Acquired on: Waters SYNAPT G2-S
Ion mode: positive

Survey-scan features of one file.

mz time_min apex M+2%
180.976 22.09 3.1e2 -
342.717 22.09 2.4e2 -
870.046 22.09 2.2e2 -
421.350 22.10 4.3e2 -
397.288 22.10 2.2e2 -
428.028 22.10 2.4e2 -
331.712 22.10 2.2e2 -
747.551 22.10 2.1e2 -
546.391 22.11 4.0e2 -
868.122 22.11 3.4e2 -
891.081 22.12 2.4e2 -
820.139 22.12 2.4e2 -
504.316 22.12 3.4e2 -
828.039 22.12 2.1e2 -
703.530 22.12 3.7e2 -
380.332 22.12 3.1e2 -
443.326 22.12 2.8e2 -
386.742 22.12 2.5e2 -
306.219 22.12 2.4e2 -
195.119 22.13 2.4e2 -
515.408 22.13 2.9e2 -
351.899 22.14 3.3e2 -
320.571 22.14 2.2e2 -
314.874 22.14 2.8e2 -
463.299 22.14 2.1e2 -
195.183 22.14 4.4e2 -
816.098 22.15 4.2e2 -
290.885 22.15 3.5e2 -
672.517 22.15 2.6e2 -
590.417 22.16 3.2e2 -
414.944 22.16 2.4e2 -
615.480 22.17 4.3e2 -
483.395 22.17 2.6e2 -
385.286 22.17 2.3e2 -
524.297 22.17 2.1e2 -
320.235 22.17 4.1e2 -
283.170 22.17 2.2e2 -
420.963 22.17 2.1e2 -
448.246 22.17 2.1e2 -
513.235 22.18 3.2e2 -
761.503 22.18 3.0e2 -
333.325 22.18 3.0e2 -
746.549 22.18 2.4e2 -
388.172 22.18 2.3e2 -
446.263 22.18 4.3e2 -
180.975 22.18 3.8e2 -
438.370 22.19 3.3e2 -
874.124 22.19 2.2e2 -
139.121 22.21 3.1e2 -
309.323 22.21 2.4e2 -
483.402 22.21 2.2e2 -
854.132 22.21 3.1e2 -
159.997 22.21 2.5e2 -
268.258 22.22 2.9e2 -
854.105 22.22 2.7e2 -
806.043 22.22 2.6e2 -
505.261 22.22 2.3e2 -
559.361 22.22 2.2e2 -
463.303 22.22 2.0e2 -
546.393 22.22 3.3e2 -
320.233 22.22 3.1e2 -
421.347 22.22 2.9e2 -
337.279 22.22 2.3e2 -
540.437 22.22 2.2e2 -
702.523 22.23 2.7e2 -
291.221 22.23 3.1e2 -
257.961 22.23 2.5e2 -
388.388 22.23 2.4e2 -
839.147 22.23 2.4e2 -
615.473 22.24 3.7e2 -
239.142 22.24 2.3e2 -
125.105 22.24 2.2e2 -
325.352 22.24 3.6e2 -
443.321 22.24 2.3e2 -
386.738 22.25 2.6e2 -
305.889 22.26 3.3e2 -
338.359 22.26 2.3e2 -
838.150 22.26 3.4e2 -
335.339 22.26 2.1e2 -
799.113 22.26 2.8e2 -
546.389 22.26 2.7e2 -
816.101 22.26 2.6e2 -
543.304 22.26 2.2e2 -
551.175 22.26 2.2e2 -
867.185 22.26 2.2e2 -
338.958 22.27 3.7e2 -
320.232 22.27 3.3e2 -
380.331 22.27 2.9e2 -
270.313 22.27 2.2e2 -
377.320 22.27 2.1e2 -
338.354 22.27 3.9e2 -
503.409 22.27 3.5e2 -
527.421 22.27 2.5e2 -
351.898 22.27 2.3e2 -
514.402 22.28 2.7e2 -
504.315 22.28 3.9e2 -
363.304 22.28 3.2e2 -
99.977 22.28 2.3e2 -
337.281 22.28 2.2e2 -
428.029 22.28 2.1e2 -
291.218 22.28 2.1e2 -
421.352 22.29 3.4e2 -
369.238 22.29 3.2e2 -
825.142 22.29 3.1e2 -
782.092 22.29 2.9e2 -
159.998 22.29 2.4e2 -
461.268 22.29 2.2e2 -
129.100 22.29 3.3e2 -
702.529 22.29 2.8e2 -
838.141 22.29 2.4e2 -
629.490 22.29 2.3e2 -
653.390 22.29 2.2e2 -
443.327 22.29 3.6e2 -
812.123 22.29 3.6e2 -
446.255 22.29 2.8e2 -
852.165 22.29 2.4e2 -
590.415 22.29 2.2e2 -
363.307 22.30 2.8e2 -
315.212 22.30 2.2e2 -
770.106 22.30 4.0e2 -
503.275 22.30 2.6e2 -
325.207 22.30 4.1e2 -
868.125 22.30 4.0e2 -
515.231 22.30 2.8e2 -
415.253 22.31 4.2e2 -
890.075 22.31 2.7e2 -
815.101 22.31 2.4e2 -
171.146 22.31 2.2e2 -
262.977 22.31 3.2e2 -
314.876 22.31 3.1e2 -
320.233 22.31 3.0e2 -
615.472 22.31 3.0e2 -
463.300 22.31 2.2e2 -
838.149 22.31 4.0e2 -
558.309 22.31 2.7e2 -
157.972 22.31 2.3e2 -
438.367 22.31 2.3e2 -
848.068 22.32 3.3e2 -
291.216 22.32 2.1e2 -
421.343 22.33 2.4e2 -
320.568 22.33 2.1e2 -
854.119 22.34 2.5e2 -
308.703 22.34 2.0e2 -
535.210 22.35 3.8e2 -
487.352 22.35 3.3e2 -
338.356 22.35 2.4e2 -
386.741 22.35 2.7e2 -
351.897 22.35 2.1e2 -
415.256 22.35 3.3e2 -
421.358 22.35 2.8e2 -
305.885 22.35 2.1e2 -
527.425 22.36 3.1e2 -
832.109 22.36 2.5e2 -
658.505 22.36 2.4e2 -
342.715 22.36 2.2e2 -
157.167 22.36 3.5e2 -
628.487 22.36 3.2e2 -
850.143 22.36 2.6e2 -
416.258 22.36 2.2e2 -
847.129 22.36 2.1e2 -
659.506 22.36 2.1e2 -
195.119 22.37 3.7e2 -
854.108 22.37 2.8e2 -
533.253 22.37 2.4e2 -
477.250 22.37 2.3e2 -
702.519 22.37 3.1e2 -
492.274 22.37 2.1e2 -
590.414 22.37 2.2e2 -
838.140 22.38 3.5e2 -
571.457 22.38 2.4e2 -
812.116 22.38 2.7e2 -
443.323 22.39 3.0e2 -
854.121 22.39 2.4e2 -
688.504 22.39 2.1e2 -
377.320 22.39 2.5e2 -
776.561 22.39 2.5e2 -
421.345 22.39 2.2e2 -
295.248 22.39 2.2e2 -
299.337 22.39 4.1e2 -
314.878 22.39 2.5e2 -
540.433 22.39 2.2e2 -
320.233 22.40 3.4e2 -
361.356 22.40 2.9e2 -
832.099 22.40 2.6e2 -
702.525 22.40 2.0e2 -
290.884 22.40 4.1e2 -
827.139 22.40 3.9e2 -
438.370 22.40 2.9e2 -
428.030 22.40 2.6e2 -
790.084 22.40 2.5e2 -
102.967 22.40 2.2e2 -
584.465 22.41 4.4e2 -
338.353 22.41 4.2e2 -
864.085 22.41 3.0e2 -
513.301 22.41 2.8e2 -
854.090 22.41 2.3e2 -
327.905 22.41 2.4e2 -
851.146 22.41 2.1e2 -
180.975 22.42 3.4e2 -
331.708 22.42 2.5e2 -
872.130 22.42 2.4e2 -
452.386 22.42 2.2e2 -
125.105 22.45 3.4e2 -
443.327 22.45 2.4e2 -
342.715 22.45 2.4e2 -
283.213 22.46 3.6e2 -
560.320 22.46 2.1e2 -
852.145 22.46 3.5e2 -
320.568 22.46 2.1e2 -
239.145 22.47 3.6e2 -
571.447 22.47 3.5e2 -
614.468 22.47 3.0e2 -
448.249 22.47 2.9e2 -
559.317 22.47 2.7e2 -
854.101 22.47 2.7e2 -
532.750 22.47 2.6e2 -
890.079 22.47 2.1e2 -
868.102 22.47 3.7e2 -
838.140 22.47 2.6e2 -
309.324 22.47 2.5e2 -
884.065 22.47 3.4e2 -
388.387 22.47 3.0e2 -
644.480 22.47 2.4e2 -
171.110 22.48 3.0e2 -
769.120 22.48 2.8e2 -
463.239 22.48 2.5e2 -
770.110 22.48 2.1e2 -
884.057 22.48 3.6e2 -
868.090 22.48 3.5e2 -
812.125 22.48 2.5e2 -
346.304 22.48 2.6e2 -
314.875 22.48 2.2e2 -
865.089 22.49 2.1e2 -
275.252 22.50 2.5e2 -
843.274 22.51 2.8e2 -
790.089 22.52 2.8e2 -
285.283 22.53 2.6e2 -
301.283 22.53 3.3e2 -
319.278 22.53 2.9e2 -
270.310 22.53 2.9e2 -
732.533 22.54 2.7e2 -
863.091 22.54 4.1e2 -
812.117 22.54 2.3e2 -
428.027 22.54 3.2e2 -
295.220 22.54 2.3e2 -
124.023 22.54 2.2e2 -
535.210 22.54 2.2e2 -
369.236 22.55 3.1e2 -
853.130 22.55 2.3e2 -
512.408 22.55 2.1e2 -
868.124 22.55 3.4e2 -
308.703 22.55 2.3e2 -
628.491 22.56 2.6e2 -
653.390 22.56 2.5e2 -
532.749 22.56 2.2e2 -
584.463 22.56 3.7e2 -
331.710 22.56 2.9e2 -
852.140 22.57 3.8e2 -
852.118 22.57 3.1e2 -
559.323 22.57 3.1e2 -
514.240 22.57 2.6e2 -
377.329 22.58 2.1e2 -
388.387 22.58 2.1e2 -
844.282 22.58 2.8e2 -
283.212 22.58 2.3e2 -
279.088 22.58 2.2e2 -
331.211 22.58 4.0e2 -
151.095 22.58 2.4e2 -
438.369 22.58 2.2e2 -
338.357 22.59 3.6e2 -
601.461 22.59 2.3e2 -
839.151 22.60 3.1e2 -
811.128 22.60 2.8e2 -
305.887 22.60 3.8e2 -
504.416 22.60 2.9e2 -
239.145 22.60 2.7e2 -
812.119 22.60 2.1e2 -
319.278 22.61 4.2e2 -
479.267 22.61 4.2e2 -
448.249 22.61 3.0e2 -
762.505 22.61 2.8e2 -
860.094 22.61 2.8e2 -
171.147 22.61 2.4e2 -
877.098 22.61 2.1e2 -
320.234 22.61 4.0e2 -
866.188 22.61 3.5e2 -
769.117 22.62 4.1e2 -
351.897 22.62 2.7e2 -
972.041 22.62 2.4e2 -
198.156 22.62 2.4e2 -
199.177 22.62 2.1e2 -
896.060 22.62 4.3e2 -
329.146 22.62 3.6e2 -
885.069 22.62 3.3e2 -
869.122 22.62 2.6e2 -
285.287 22.63 3.5e2 -
444.340 22.63 2.3e2 -
446.265 22.63 3.6e2 -
852.162 22.63 3.0e2 -
413.317 22.63 2.4e2 -
320.569 22.63 2.3e2 -
847.125 22.63 2.7e2 -
516.339 22.63 2.3e2 -
874.579 22.63 2.1e2 -
306.223 22.64 2.2e2 -
504.315 22.65 4.1e2 -
515.332 22.65 3.9e2 -
429.311 22.65 2.3e2 -
776.559 22.65 2.2e2 -
866.093 22.65 3.8e2 -
826.143 22.65 3.8e2 -
320.232 22.65 2.6e2 -
456.361 22.65 2.1e2 -
733.536 22.66 2.4e2 -
477.254 22.66 2.3e2 -
283.212 22.66 2.4e2 -
644.490 22.69 2.1e2 -
556.427 22.71 4.2e2 -
716.540 22.71 2.7e2 -
512.407 22.71 4.4e2 -
338.357 22.71 2.3e2 -
527.427 22.71 2.1e2 -
471.312 22.72 3.6e2 -
468.378 22.72 3.3e2 -
336.305 22.72 2.3e2 -
880.095 22.72 2.9e2 -
672.514 22.72 3.6e2 -
526.423 22.73 4.3e2 -
732.537 22.73 2.8e2 -
338.962 22.73 2.7e2 -
325.206 22.73 2.6e2 -
876.072 22.74 3.3e2 -
319.281 22.74 2.8e2 -
415.257 22.74 2.3e2 -
242.280 22.74 3.3e2 -
504.319 22.74 2.9e2 -
139.121 22.74 2.4e2 -
862.083 22.74 4.3e2 -
171.110 22.74 3.8e2 -
338.353 22.74 2.4e2 -
859.111 22.75 3.9e2 -
308.702 22.75 2.7e2 -
532.752 22.75 2.2e2 -
600.453 22.75 4.1e2 -
878.085 22.75 3.3e2 -
850.148 22.75 3.0e2 -
867.099 22.75 2.5e2 -
337.782 22.75 2.4e2 -
854.112 22.75 2.2e2 -
275.253 22.76 3.7e2 -
861.116 22.76 3.3e2 -
444.344 22.76 2.5e2 -
270.312 22.77 2.9e2 -
305.889 22.77 2.2e2 -
285.286 22.77 3.6e2 -
125.105 22.77 2.6e2 -
852.115 22.78 2.7e2 -
320.254 22.78 2.1e2 -
540.439 22.78 4.2e2 -
841.163 22.78 2.5e2 -
877.107 22.78 2.5e2 -
689.510 22.78 2.5e2 -
645.490 22.78 2.1e2 -
170.127 22.78 4.1e2 -
314.877 22.78 3.3e2 -
882.104 22.78 3.2e2 -
658.497 22.78 2.9e2 -
540.436 22.79 4.0e2 -
283.213 22.79 3.8e2 -
862.123 22.79 3.6e2 -
857.631 22.79 2.7e2 -
288.249 22.79 2.5e2 -
841.139 22.79 3.7e2 -
319.278 22.79 3.6e2 -
852.150 22.79 2.8e2 -
834.145 22.80 4.4e2 -
446.265 22.80 4.1e2 -
846.118 22.80 3.9e2 -
880.098 22.80 3.6e2 -
331.710 22.80 3.0e2 -
415.257 22.80 2.4e2 -
305.893 22.80 2.4e2 -
515.345 22.80 2.3e2 -
448.248 22.80 2.9e2 -
429.311 22.80 2.4e2 -
898.064 22.80 3.3e2 -
180.976 22.80 2.8e2 -
899.080 22.80 2.1e2 -
856.115 22.81 4.2e2 -
867.106 22.81 3.7e2 -
386.742 22.81 3.6e2 -
826.139 22.81 2.1e2 -
615.472 22.81 2.5e2 -
872.134 22.81 2.3e2 -
645.487 22.82 2.4e2 -
838.102 22.82 2.1e2 -
513.412 22.82 2.8e2 -
688.500 22.82 2.3e2 -
868.137 22.82 2.3e2 -
868.615 22.82 3.2e2 -
